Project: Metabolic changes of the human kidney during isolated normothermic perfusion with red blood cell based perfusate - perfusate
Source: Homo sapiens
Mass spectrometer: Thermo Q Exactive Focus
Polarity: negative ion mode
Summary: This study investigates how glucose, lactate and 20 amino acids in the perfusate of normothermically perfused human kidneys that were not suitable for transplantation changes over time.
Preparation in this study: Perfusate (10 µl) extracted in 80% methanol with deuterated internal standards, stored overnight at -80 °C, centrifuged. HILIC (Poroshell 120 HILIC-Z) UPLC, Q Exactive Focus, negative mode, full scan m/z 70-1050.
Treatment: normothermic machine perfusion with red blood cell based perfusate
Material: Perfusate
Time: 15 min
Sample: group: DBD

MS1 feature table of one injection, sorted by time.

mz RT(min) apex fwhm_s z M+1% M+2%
383.484 3.37 3.2e4 13 - - -
106.923 3.38 2.8e5 40 - - -
171.067 3.38 3.5e4 7 - - -
311.222 3.38 3.3e4 20 - - -
197.958 3.38 1.2e5 37 - - -
333.915 3.38 3.3e4 35 - - -
127.943 3.39 1.7e5 36 - - -
209.934 3.39 5.7e4 51 - - -
176.952 3.39 4.7e4 31 - - -
172.005 3.39 1.1e5 27 - - -
497.658 3.39 3.8e4 7 - - -
371.161 3.39 3.7e4 95 - - -
517.989 3.39 3.7e4 29 - - -
302.980 3.39 3.3e4 5 - - -
251.945 3.40 1.3e5 45 - - -
94.990 3.40 1.1e5 44 - - -
331.918 3.40 1.1e5 37 - - -
460.992 3.40 9.1e4 33 - - -
169.007 3.40 8.2e4 91 - - -
354.985 3.40 6.8e4 28 - - -
174.002 3.40 4.1e4 33 - - -
500.321 3.40 4.0e4 9 - - -
313.908 3.40 3.9e4 32 - - -
110.917 3.41 1.1e5 36 - - -
250.976 3.41 1.0e5 28 - - -
134.989 3.41 8.3e4 7 - - -
458.995 3.41 3.6e4 31 - - -
837.335 3.41 3.9e4 17 - - -
258.921 3.42 6.6e4 34 - - -
280.937 3.42 6.5e4 61 - - -
87.045 3.43 2.3e5 59 - - -
199.970 3.43 1.7e5 34 - - -
248.979 3.43 1.6e5 31 - - -
329.922 3.43 1.0e5 40 - - -
199.954 3.43 5.6e4 38 - - -
327.485 3.43 5.1e4 23 - - -
357.981 3.43 5.0e4 12 - - -
434.892 3.43 3.7e4 30 - - -
221.970 3.43 7.6e4 53 - - -
187.019 3.44 1.4e5 34 - - -
165.837 3.45 2.6e5 99 - - -
282.934 3.45 3.1e4 56 - - -
222.968 3.45 2.5e5 69 - - -
254.938 3.45 2.0e5 42 - - -
246.982 3.45 1.0e5 23 - - -
253.941 3.45 9.5e4 43 - - -
328.484 3.45 8.6e4 23 - - -
314.905 3.45 6.3e4 30 - - -
96.987 3.45 4.1e4 22 - - -
311.912 3.45 3.7e4 34 - - -
210.931 3.46 2.0e5 55 - - -
838.001 3.46 5.5e4 2 - - -
135.074 3.46 4.2e4 6 - - -
267.124 3.49 3.8e4 20 - - -
214.144 3.49 3.4e4 28 - - -
168.832 3.50 1.1e5 97 - - -
167.834 3.51 8.5e4 69 - - -
199.064 3.51 3.2e4 91 - - -
202.960 3.51 4.3e4 50 - - -
837.001 3.51 3.5e4 20 - - -
198.934 3.53 7.5e4 91 - - -
305.046 3.53 7.3e4 22 - - -
303.050 3.54 2.0e5 23 - - -
290.919 3.58 8.4e4 43 - - -
123.022 3.58 4.1e4 60 - - -
288.922 3.58 2.4e5 49 - - -
277.059 3.59 1.5e5 72 - - -
186.002 3.59 1.4e5 12 - - -
286.925 3.60 2.3e5 49 - - -
239.005 3.60 1.1e5 12 - - -
292.008 3.60 3.4e4 13 - - -
184.005 3.60 2.1e5 13 - - -
385.150 3.60 1.8e5 18 1 21 -
237.008 3.60 1.3e5 11 - - -
406.135 3.60 9.8e4 17 - - -
142.925 3.61 4.9e4 28 - - -
407.128 3.61 1.3e5 19 - - -
273.081 3.61 4.3e4 17 - - -
175.964 3.62 8.4e4 13 - - -
241.002 3.63 4.0e4 9 - - -
176.961 3.63 2.9e5 11 - - -
237.916 3.63 9.3e4 43 - - -
183.934 3.63 3.3e4 11 - - -
305.054 3.64 8.2e4 23 - - -
239.913 3.64 6.4e4 41 - - -
204.942 3.64 4.6e4 12 - - -
408.132 3.64 3.4e4 28 - - -
257.096 3.65 1.8e5 16 1 13 -
152.883 3.65 1.8e5 47 - - -
150.886 3.65 1.8e5 46 - - -
293.073 3.65 1.5e5 13 - - -
149.025 3.65 7.0e4 26 - - -
267.036 3.65 3.7e4 18 - - -
265.039 3.65 3.5e4 18 - - -
173.968 3.66 1.6e5 14 - - -
229.119 3.66 8.0e4 45 - - -
250.948 3.66 5.2e4 37 - - -
243.135 3.66 5.0e4 40 - - -
270.798 3.66 4.5e4 27 - - -
295.070 3.66 5.9e4 14 - - -
